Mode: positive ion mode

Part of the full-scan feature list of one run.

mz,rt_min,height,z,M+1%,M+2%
217.107,17.18,1.7e1,-,-,-
656.610,17.19,7.4e1,-,-,-
670.617,17.19,7.3e1,-,-,-
520.477,17.19,6.9e1,-,-,-
747.527,17.19,6.8e1,1,61,-
753.433,17.19,6.2e1,-,-,-
737.546,17.19,5.2e1,-,-,-
671.631,17.19,5.0e1,-,-,-
669.600,17.19,5.0e1,-,-,-
731.486,17.19,4.6e1,-,-,-
730.712,17.19,4.2e1,-,-,-
706.486,17.19,3.4e1,-,-,-
1347.882,17.19,3.2e1,-,-,-
487.358,17.20,7.6e1,-,-,-
681.482,17.20,6.7e1,-,-,-
684.631,17.20,6.1e1,-,-,-
777.530,17.20,5.7e1,-,-,-
673.883,17.20,3.6e1,-,-,-
702.424,17.20,3.1e1,-,-,-
450.402,17.20,2.6e1,-,-,-
938.755,17.20,2.2e1,-,-,-
186.151,17.20,2.0e1,-,-,-
746.533,17.20,1.8e1,-,-,-
463.411,17.20,1.7e1,-,-,-
525.514,17.21,4.7e1,-,-,-
480.451,17.21,4.0e1,-,-,-
1083.767,17.21,3.2e1,1,98,-
1042.790,17.21,1.6e1,-,-,-
639.660,17.22,6.1e1,-,-,-
838.831,17.22,4.4e1,-,-,-
519.459,17.22,3.0e1,-,-,-
870.770,17.22,3.0e1,-,-,-
809.856,17.22,2.5e1,-,-,-
136.026,17.22,1.3e1,-,-,-
531.398,17.23,7.2e1,-,-,-
680.687,17.23,6.2e1,-,-,-
770.839,17.23,6.2e1,-,-,-
355.275,17.23,4.4e1,-,-,-
519.468,17.23,3.4e1,-,-,-
685.641,17.23,3.4e1,-,-,-
326.878,17.23,3.0e1,-,-,-
754.722,17.23,2.8e1,-,-,-
102.131,17.23,1.8e1,-,-,-
637.625,17.23,7.5e1,-,-,-
422.341,17.23,7.4e1,-,-,-
508.483,17.23,6.8e1,-,-,-
549.512,17.23,6.4e1,-,-,-
506.463,17.23,4.7e1,-,-,-
528.542,17.23,3.9e1,-,-,-
537.913,17.23,3.6e1,-,-,-
500.502,17.23,3.6e1,-,-,-
709.711,17.23,3.0e1,-,-,-
752.714,17.23,2.4e1,-,-,-
663.656,17.24,7.2e1,-,-,-
659.611,17.24,6.9e1,-,-,-
651.644,17.24,6.8e1,-,-,-
677.660,17.24,6.6e1,-,-,-
531.385,17.24,6.3e1,-,-,-
511.489,17.24,5.2e1,-,-,-
523.502,17.24,4.7e1,-,-,-
718.711,17.24,4.5e1,-,-,-
129.989,17.24,4.4e1,-,-,-
742.723,17.24,3.3e1,-,-,-
555.452,17.24,2.3e1,-,-,-
462.850,17.24,2.2e1,-,-,-
702.677,17.25,6.9e1,-,-,-
561.516,17.25,5.7e1,-,-,-
523.494,17.25,5.5e1,-,-,-
537.518,17.26,6.8e1,-,-,-
615.543,17.26,5.8e1,-,-,-
355.281,17.26,5.1e1,-,-,-
598.622,17.26,5.0e1,-,-,-
712.666,17.26,4.2e1,-,-,-
385.290,17.26,3.4e1,-,-,-
478.436,17.26,2.6e1,-,-,-
974.804,17.27,3.3e1,-,-,-
729.689,17.27,3.3e1,-,-,-
619.440,17.27,3.2e1,-,-,-
739.666,17.27,2.5e1,-,-,-
407.334,17.27,2.4e1,-,-,-
520.486,17.28,7.5e1,-,-,-
422.331,17.28,7.2e1,-,-,-
601.550,17.28,6.3e1,-,-,-
698.655,17.28,6.2e1,-,-,-
572.512,17.28,6.1e1,-,-,-
721.575,17.28,5.5e1,-,-,-
702.851,17.28,5.2e1,-,-,-
521.482,17.28,4.3e1,-,-,-
906.823,17.28,3.9e1,-,-,-
517.448,17.28,3.2e1,-,-,-
357.267,17.28,2.1e1,-,-,-
486.491,17.28,1.9e1,-,-,-
339.346,17.28,1.7e1,-,-,-
509.480,17.28,3.9e1,-,-,-
571.488,17.28,3.6e1,-,-,-
722.610,17.28,3.6e1,-,-,-
684.209,17.28,2.8e1,-,-,-
493.447,17.28,2.7e1,-,-,-
763.754,17.28,1.8e1,-,-,-
802.788,17.29,4.7e1,-,-,-
516.447,17.29,3.4e1,-,-,-
543.454,17.29,2.8e1,-,-,-
147.932,17.29,2.3e1,-,-,-
197.977,17.29,1.7e1,-,-,-
675.651,17.30,7.2e1,-,-,-
706.703,17.30,6.5e1,-,-,-
716.708,17.30,5.6e1,-,-,-
541.550,17.30,4.4e1,-,-,-
482.461,17.30,4.3e1,1,44,-
669.598,17.30,3.9e1,-,-,-
745.728,17.30,2.5e1,-,-,-
938.766,17.30,2.4e1,-,-,-
102.126,17.30,1.8e1,-,-,-
642.585,17.31,7.5e1,-,-,-
734.772,17.31,5.8e1,-,-,-
682.657,17.31,5.6e1,-,-,-
626.652,17.31,5.1e1,-,-,-
733.702,17.31,3.7e1,-,-,-
741.855,17.31,3.1e1,-,-,-
468.453,17.31,3.1e1,-,-,-
752.679,17.31,2.4e1,-,-,-
530.829,17.31,2.4e1,-,-,-
527.431,17.31,2.2e1,-,-,-
476.430,17.31,1.4e1,-,-,-
589.537,17.32,7.0e1,-,-,-
599.523,17.32,5.3e1,-,-,-
533.473,17.32,4.5e1,-,-,-
717.701,17.32,3.5e1,-,-,-
605.893,17.32,3.3e1,-,-,-
713.652,17.32,3.0e1,-,-,-
1074.731,17.32,2.4e1,-,-,-
470.469,17.32,2.4e1,-,-,-
170.095,17.32,1.6e1,-,-,-
769.719,17.32,1.4e1,-,-,-
570.586,17.33,5.6e1,-,-,-
584.602,17.33,5.1e1,-,-,-
401.941,17.33,4.1e1,-,-,-
743.498,17.33,3.9e1,-,-,-
102.092,17.33,2.3e1,-,-,-
583.596,17.34,6.0e1,-,-,-
469.928,17.34,4.4e1,-,-,-
666.819,17.34,2.7e1,-,-,-
534.503,17.34,7.6e1,-,-,-
617.578,17.34,7.1e1,-,-,-
732.721,17.34,5.0e1,-,-,-
498.495,17.34,4.7e1,-,-,-
714.672,17.34,4.7e1,-,-,-
545.465,17.34,3.8e1,-,-,-
480.452,17.34,3.6e1,-,-,-
186.147,17.34,2.6e1,-,-,-
471.343,17.34,2.1e1,-,-,-
456.453,17.34,1.4e1,-,-,-
771.821,17.34,1.3e1,-,-,-
413.272,17.35,6.5e1,-,-,-
487.362,17.35,6.0e1,-,-,-
547.493,17.35,5.6e1,-,-,-
655.589,17.35,5.6e1,-,-,-
498.503,17.35,5.1e1,-,-,-
559.493,17.35,4.4e1,-,-,-
519.461,17.35,3.0e1,-,-,-
197.972,17.35,2.0e1,-,-,-
575.529,17.36,6.1e1,-,-,-
573.501,17.36,5.9e1,-,-,-
506.470,17.36,5.7e1,-,-,-
641.571,17.36,4.8e1,-,-,-
544.481,17.36,4.4e1,-,-,-
357.259,17.36,2.0e1,-,-,-
629.571,17.37,7.1e1,-,-,-
680.695,17.37,6.5e1,-,-,-
561.507,17.37,6.2e1,-,-,-
643.585,17.37,5.8e1,-,-,-
558.504,17.37,5.1e1,-,-,-
838.842,17.37,4.6e1,-,-,-
507.469,17.37,3.5e1,-,-,-
464.425,17.37,2.5e1,-,-,-
502.431,17.37,2.2e1,-,-,-
515.530,17.37,1.8e1,-,-,-
496.486,17.38,6.1e1,-,-,-
682.643,17.38,5.8e1,-,-,-
736.752,17.38,3.0e1,-,-,-
513.514,17.38,2.7e1,-,-,-
414.273,17.38,2.1e1,-,-,-
112.112,17.38,1.5e1,-,-,-
665.658,17.39,7.5e1,-,-,-
770.829,17.39,7.2e1,-,-,-
549.505,17.39,6.7e1,-,-,-
535.493,17.39,6.0e1,-,-,-
714.684,17.39,5.1e1,-,-,-
738.703,17.39,3.5e1,-,-,-
385.294,17.39,2.4e1,-,-,-
147.934,17.39,2.1e1,-,-,-
617.566,17.39,7.6e1,-,-,-
563.529,17.39,7.3e1,-,-,-
443.334,17.39,6.5e1,-,-,-
684.640,17.39,6.3e1,-,-,-
537.910,17.39,3.4e1,-,-,-
514.532,17.39,3.4e1,-,-,-
186.143,17.39,2.2e1,-,-,-
467.430,17.39,2.0e1,-,-,-
673.635,17.40,6.5e1,-,-,-
677.675,17.40,6.2e1,-,-,-
469.929,17.40,5.5e1,-,-,-
668.604,17.40,5.5e1,-,-,-
555.555,17.40,5.1e1,-,-,-
669.608,17.40,4.6e1,-,-,-
571.490,17.40,4.1e1,-,-,-
750.516,17.40,2.9e1,-,-,-
505.450,17.40,2.8e1,-,-,-
615.554,17.41,7.5e1,-,-,-
692.706,17.41,7.1e1,-,-,-
627.567,17.41,6.3e1,-,-,-
700.661,17.41,6.2e1,-,-,-
691.680,17.41,5.2e1,-,-,-
726.670,17.41,3.8e1,-,-,-
470.463,17.41,2.5e1,-,-,-
640.589,17.42,7.4e1,-,-,-
698.653,17.42,5.2e1,-,-,-
685.622,17.42,4.9e1,-,-,-
726.687,17.42,3.6e1,-,-,-
909.781,17.42,2.5e1,-,-,-
476.423,17.42,2.0e1,-,-,-
556.567,17.43,5.3e1,-,-,-
573.505,17.43,5.3e1,-,-,-
494.462,17.43,5.3e1,-,-,-
521.483,17.43,4.7e1,-,-,-
495.466,17.43,3.0e1,-,-,-
516.449,17.43,3.0e1,-,-,-
643.595,17.44,5.9e1,-,-,-
487.368,17.44,5.5e1,-,-,-
668.618,17.44,5.4e1,-,-,-
523.502,17.44,5.3e1,-,-,-
639.551,17.44,3.5e1,-,-,-
711.648,17.44,3.4e1,-,-,-
760.765,17.44,3.0e1,-,-,-
571.590,17.44,2.2e1,-,-,-
583.474,17.44,2.2e1,-,-,-
680.688,17.45,7.2e1,-,-,-
525.519,17.45,4.7e1,-,-,-
533.482,17.45,4.1e1,-,-,-
478.434,17.45,2.9e1,-,-,-
102.087,17.45,2.6e1,-,-,-
666.834,17.45,2.4e1,-,-,-
675.656,17.45,6.6e1,-,-,-
716.704,17.45,5.8e1,-,-,-
587.527,17.45,5.8e1,-,-,-
708.727,17.45,3.8e1,-,-,-
527.535,17.45,3.8e1,-,-,-
605.900,17.45,3.3e1,-,-,-
809.849,17.45,3.0e1,-,-,-
751.790,17.45,1.9e1,-,-,-
688.674,17.46,7.5e1,-,-,-
555.566,17.46,4.9e1,-,-,-
326.875,17.46,3.3e1,-,-,-
746.734,17.46,3.1e1,-,-,-
136.019,17.46,1.6e1,-,-,-
401.299,17.46,1.4e1,-,-,-
702.864,17.47,7.2e1,-,-,-
561.513,17.47,6.7e1,-,-,-
717.674,17.47,4.7e1,-,-,-
506.460,17.47,4.6e1,-,-,-
744.731,17.47,4.2e1,-,-,-
537.904,17.47,3.4e1,-,-,-
468.449,17.47,3.2e1,-,-,-
149.931,17.47,2.1e1,-,-,-
537.514,17.48,6.4e1,-,-,-
572.520,17.48,5.8e1,-,-,-
730.714,17.48,4.7e1,-,-,-
484.488,17.48,4.1e1,-,-,-
694.500,17.48,3.3e1,-,-,-
742.486,17.48,3.2e1,-,-,-
452.418,17.48,2.6e1,-,-,-
945.829,17.48,2.3e1,-,-,-
670.617,17.49,6.4e1,-,-,-
422.339,17.49,4.7e1,-,-,-
406.332,17.49,4.3e1,-,-,-
530.468,17.49,3.8e1,-,-,-
713.656,17.49,3.7e1,-,-,-
870.763,17.49,3.6e1,-,-,-
758.741,17.49,2.8e1,-,-,-
457.343,17.49,2.3e1,-,-,-
503.424,17.49,2.3e1,-,-,-
743.514,17.49,2.2e1,-,-,-
637.634,17.50,7.3e1,-,-,-
629.564,17.50,7.2e1,-,-,-
643.586,17.50,6.5e1,-,-,-
556.577,17.50,4.7e1,-,-,-
712.664,17.50,4.3e1,-,-,-
401.934,17.50,4.3e1,-,-,-
766.705,17.50,2.7e1,-,-,-
909.789,17.50,1.2e1,-,-,-
703.663,17.50,6.0e1,-,-,-
671.617,17.50,5.8e1,-,-,-
532.476,17.50,5.4e1,-,-,-
146.982,17.50,3.9e1,-,-,-
763.520,17.50,2.7e1,-,-,-
718.710,17.51,5.3e1,-,-,-
685.638,17.51,5.0e1,-,-,-
541.546,17.51,4.6e1,-,-,-
742.711,17.51,3.6e1,-,-,-
1006.753,17.51,2.0e1,-,-,-
1074.732,17.51,1.9e1,-,-,-
542.447,17.51,1.9e1,-,-,-
567.566,17.52,7.6e1,-,-,-
577.550,17.52,7.2e1,-,-,-
597.610,17.52,6.4e1,-,-,-
535.500,17.52,6.3e1,-,-,-
586.526,17.52,6.1e1,-,-,-
470.471,17.52,2.6e1,-,-,-
520.484,17.53,6.9e1,-,-,-
675.643,17.53,6.8e1,-,-,-
570.582,17.53,6.4e1,-,-,-
508.481,17.53,6.3e1,-,-,-
677.674,17.53,5.7e1,-,-,-
625.648,17.53,5.7e1,-,-,-
714.672,17.53,5.7e1,-,-,-
547.493,17.53,5.3e1,-,-,-
744.720,17.53,4.8e1,-,-,-
494.470,17.53,4.4e1,-,-,-
557.465,17.53,4.1e1,-,-,-
518.472,17.53,3.9e1,-,-,-
760.768,17.53,3.6e1,-,-,-
507.464,17.53,3.2e1,-,-,-
694.488,17.53,2.6e1,-,-,-
502.425,17.53,2.6e1,-,-,-
517.447,17.53,2.5e1,-,-,-
447.911,17.53,2.0e1,-,-,-
528.433,17.53,1.9e1,-,-,-
450.395,17.53,1.9e1,-,-,-
581.452,17.53,1.7e1,-,-,-
589.543,17.54,6.9e1,-,-,-
690.690,17.54,6.8e1,-,-,-
542.563,17.54,4.5e1,-,-,-
544.488,17.54,4.2e1,-,-,-
600.539,17.55,6.7e1,-,-,-
585.516,17.55,5.2e1,-,-,-
584.506,17.55,4.1e1,-,-,-
543.459,17.55,2.9e1,-,-,-
673.896,17.55,2.8e1,-,-,-
493.452,17.55,2.5e1,-,-,-
149.934,17.55,2.2e1,-,-,-
684.630,17.56,6.4e1,-,-,-
655.588,17.56,6.0e1,-,-,-
525.512,17.56,4.7e1,-,-,-
730.697,17.56,4.5e1,-,-,-
740.699,17.56,4.4e1,-,-,-
401.940,17.56,4.1e1,-,-,-
492.454,17.56,3.7e1,-,-,-
479.431,17.56,2.3e1,-,-,-
341.269,17.56,2.1e1,-,-,-
197.976,17.56,1.8e1,-,-,-
614.549,17.56,7.6e1,-,-,-
575.521,17.56,6.8e1,-,-,-
586.538,17.56,6.4e1,-,-,-
561.513,17.56,5.5e1,-,-,-
687.649,17.56,5.3e1,-,-,-
533.481,17.56,4.1e1,-,-,-
514.520,17.56,3.4e1,-,-,-
326.880,17.56,3.3e1,-,-,-
570.473,17.56,2.0e1,-,-,-
501.522,17.56,1.1e1,-,-,-
656.606,17.57,6.9e1,-,-,-
558.508,17.57,5.4e1,-,-,-
661.642,17.57,5.3e1,-,-,-
712.647,17.57,4.5e1,-,-,-
544.473,17.57,4.4e1,-,-,-
480.448,17.57,3.4e1,-,-,-
495.465,17.57,2.4e1,-,-,-
560.513,17.58,7.3e1,-,-,-
702.682,17.58,6.7e1,1,50,-
659.613,17.58,6.3e1,-,-,-
700.672,17.58,5.8e1,-,-,-
697.640,17.58,3.5e1,-,-,-
391.290,17.58,1.6e1,-,-,-
774.799,17.58,1.5e1,-,-,-
600.547,17.59,6.5e1,-,-,-
553.539,17.59,6.0e1,-,-,-
693.611,17.59,2.5e1,-,-,-
603.553,17.60,7.6e1,-,-,-
510.505,17.60,6.2e1,-,-,-
129.986,17.60,4.9e1,-,-,-
242.920,17.60,1.8e1,-,-,-
102.092,17.60,1.5e1,-,-,-
708.690,17.61,6.0e1,-,-,-
100.112,17.61,3.7e1,-,-,-
103.958,17.61,3.6e1,-,-,-
530.833,17.61,2.6e1,-,-,-
796.780,17.61,2.1e1,-,-,-
598.832,17.61,1.8e1,-,-,-
581.474,17.61,2.7e1,-,-,-
462.855,17.61,2.0e1,-,-,-
623.624,17.62,6.9e1,-,-,-
603.561,17.62,6.4e1,-,-,-
569.583,17.62,4.9e1,-,-,-
877.816,17.62,3.3e1,-,-,-
726.677,17.62,3.3e1,-,-,-
447.904,17.62,2.6e1,-,-,-
569.466,17.62,2.5e1,-,-,-
938.763,17.63,4.8e1,-,-,-
1074.751,17.63,3.8e1,-,-,-
839.823,17.63,3.5e1,-,-,-
